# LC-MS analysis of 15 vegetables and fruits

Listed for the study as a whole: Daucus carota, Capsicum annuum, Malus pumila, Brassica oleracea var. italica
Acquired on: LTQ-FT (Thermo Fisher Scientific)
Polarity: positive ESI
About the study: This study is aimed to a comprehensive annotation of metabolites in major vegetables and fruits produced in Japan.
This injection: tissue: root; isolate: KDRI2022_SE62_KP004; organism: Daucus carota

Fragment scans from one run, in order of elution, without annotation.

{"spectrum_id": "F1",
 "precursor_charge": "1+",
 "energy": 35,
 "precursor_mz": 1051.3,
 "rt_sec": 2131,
 "mz": [383.1, 419.5, 449.1, 537.3, 588.3, 595.2, 596.3, 676.2, 718.4, 739.3, 743.2, 744.1, 757.3, 758.4, 797.2, 838.2, 849.3, 889.2, 890.2, 904.8, 905.9, 1033.3],
 "rel_int": [66, 42, 126, 33, 72, 105, 45, 39, 39, 86, 221, 184, 104, 104, 39, 112, 33, 999, 397, 48, 55, 54]}

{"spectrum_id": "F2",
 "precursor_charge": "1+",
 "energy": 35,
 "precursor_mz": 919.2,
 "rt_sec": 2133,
 "mz": [287.0],
 "rel_int": [999]}

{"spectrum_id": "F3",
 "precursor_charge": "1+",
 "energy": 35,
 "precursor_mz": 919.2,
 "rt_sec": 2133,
 "mz": [287.0, 288.1],
 "rel_int": [999, 202]}

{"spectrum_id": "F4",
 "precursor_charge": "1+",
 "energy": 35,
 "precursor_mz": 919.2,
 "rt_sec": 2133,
 "mz": [287.1, 288.0, 289.1],
 "rel_int": [999, 511, 76]}

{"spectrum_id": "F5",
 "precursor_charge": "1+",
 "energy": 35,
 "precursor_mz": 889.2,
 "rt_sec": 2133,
 "mz": [287.0],
 "rel_int": [999]}

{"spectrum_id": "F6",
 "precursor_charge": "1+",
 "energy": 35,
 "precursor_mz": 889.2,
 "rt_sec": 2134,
 "mz": [287.0, 288.0],
 "rel_int": [999, 120]}

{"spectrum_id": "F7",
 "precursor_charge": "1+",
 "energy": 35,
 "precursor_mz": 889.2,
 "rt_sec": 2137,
 "mz": [287.0],
 "rel_int": [999]}

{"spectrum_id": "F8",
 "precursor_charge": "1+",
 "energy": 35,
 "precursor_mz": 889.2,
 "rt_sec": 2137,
 "mz": [287.0, 288.1],
 "rel_int": [999, 129]}

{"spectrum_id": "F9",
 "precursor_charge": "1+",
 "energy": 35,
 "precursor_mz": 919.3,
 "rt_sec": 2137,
 "mz": [287.0, 288.1],
 "rel_int": [999, 131]}

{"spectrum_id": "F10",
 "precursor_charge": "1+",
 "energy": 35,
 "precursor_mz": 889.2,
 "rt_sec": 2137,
 "mz": [287.0, 288.1, 289.1],
 "rel_int": [999, 554, 136]}

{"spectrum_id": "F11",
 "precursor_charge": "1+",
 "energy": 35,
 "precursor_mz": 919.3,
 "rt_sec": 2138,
 "mz": [287.1, 288.0, 289.1],
 "rel_int": [999, 553, 113]}

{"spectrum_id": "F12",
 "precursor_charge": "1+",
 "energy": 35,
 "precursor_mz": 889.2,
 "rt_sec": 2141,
 "mz": [287.0, 288.0],
 "rel_int": [999, 335]}

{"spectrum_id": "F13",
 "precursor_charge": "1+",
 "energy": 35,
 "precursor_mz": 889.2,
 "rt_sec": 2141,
 "mz": [287.0, 288.0, 289.1],
 "rel_int": [999, 603, 207]}

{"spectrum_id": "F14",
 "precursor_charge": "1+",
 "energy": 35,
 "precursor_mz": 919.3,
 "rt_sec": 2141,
 "mz": [287.0, 288.1],
 "rel_int": [999, 127]}

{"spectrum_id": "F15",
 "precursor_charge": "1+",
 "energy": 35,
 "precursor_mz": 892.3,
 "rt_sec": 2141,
 "mz": [287.0, 288.0, 289.1, 290.1],
 "rel_int": [999, 839, 534, 145]}

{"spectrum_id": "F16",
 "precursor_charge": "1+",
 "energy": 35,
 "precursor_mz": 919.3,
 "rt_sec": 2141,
 "mz": [287.0, 288.0, 289.1],
 "rel_int": [999, 638, 116]}

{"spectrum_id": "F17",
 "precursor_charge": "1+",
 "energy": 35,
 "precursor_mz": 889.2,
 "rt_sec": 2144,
 "mz": [287.1, 288.1, 289.1],
 "rel_int": [999, 543, 127]}

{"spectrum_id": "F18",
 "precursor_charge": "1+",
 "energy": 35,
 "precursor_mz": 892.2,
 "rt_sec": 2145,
 "mz": [287.0, 288.0, 289.0, 290.0],
 "rel_int": [999, 755, 435, 137]}

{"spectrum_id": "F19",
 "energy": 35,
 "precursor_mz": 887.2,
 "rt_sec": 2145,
 "mz": [257.0, 389.1, 575.1, 611.2, 831.3, 869.5],
 "rel_int": [342, 105, 999, 641, 342, 150]}

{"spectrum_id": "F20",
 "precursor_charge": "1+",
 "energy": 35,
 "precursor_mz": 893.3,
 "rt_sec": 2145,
 "mz": [287.0, 288.0, 289.1, 290.1, 291.1],
 "rel_int": [845, 999, 620, 247, 74]}

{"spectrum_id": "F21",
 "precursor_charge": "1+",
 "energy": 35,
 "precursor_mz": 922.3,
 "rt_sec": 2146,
 "mz": [287.1, 288.0, 289.0, 290.1],
 "rel_int": [999, 713, 357, 38]}

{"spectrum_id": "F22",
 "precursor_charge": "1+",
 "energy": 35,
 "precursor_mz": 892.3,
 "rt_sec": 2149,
 "mz": [287.0, 288.1, 289.0, 290.0],
 "rel_int": [999, 750, 434, 83]}

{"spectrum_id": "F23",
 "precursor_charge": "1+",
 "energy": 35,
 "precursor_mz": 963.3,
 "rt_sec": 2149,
 "mz": [286.0, 299.2, 301.1, 931.1],
 "rel_int": [106, 68, 999, 531]}

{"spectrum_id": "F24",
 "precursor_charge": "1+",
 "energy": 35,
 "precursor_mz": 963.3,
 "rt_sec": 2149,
 "mz": [286.0, 299.2, 301.0, 302.0, 331.0, 931.2, 932.2],
 "rel_int": [88, 96, 999, 198, 31, 700, 489]}

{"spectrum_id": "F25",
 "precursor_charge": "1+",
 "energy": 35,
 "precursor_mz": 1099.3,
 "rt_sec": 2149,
 "mz": [407.1, 449.1, 467.1],
 "rel_int": [49, 159, 999]}

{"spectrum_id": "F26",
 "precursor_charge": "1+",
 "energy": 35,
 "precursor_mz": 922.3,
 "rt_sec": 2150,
 "mz": [287.0, 288.0, 289.1],
 "rel_int": [999, 711, 360]}

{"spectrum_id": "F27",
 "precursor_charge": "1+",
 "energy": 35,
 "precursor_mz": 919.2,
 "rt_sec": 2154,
 "mz": [287.0],
 "rel_int": [999]}

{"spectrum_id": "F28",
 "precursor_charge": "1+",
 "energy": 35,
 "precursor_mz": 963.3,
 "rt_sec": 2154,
 "mz": [286.0, 301.1, 931.3],
 "rel_int": [93, 999, 278]}

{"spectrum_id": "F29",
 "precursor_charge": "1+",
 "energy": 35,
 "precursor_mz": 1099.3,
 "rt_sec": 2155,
 "mz": [407.2, 449.1, 467.1],
 "rel_int": [42, 163, 999]}

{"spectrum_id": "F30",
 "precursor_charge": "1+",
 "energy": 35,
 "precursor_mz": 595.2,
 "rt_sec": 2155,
 "mz": [270.9, 288.9, 301.0, 307.0, 433.1],
 "rel_int": [47, 46, 478, 83, 999]}
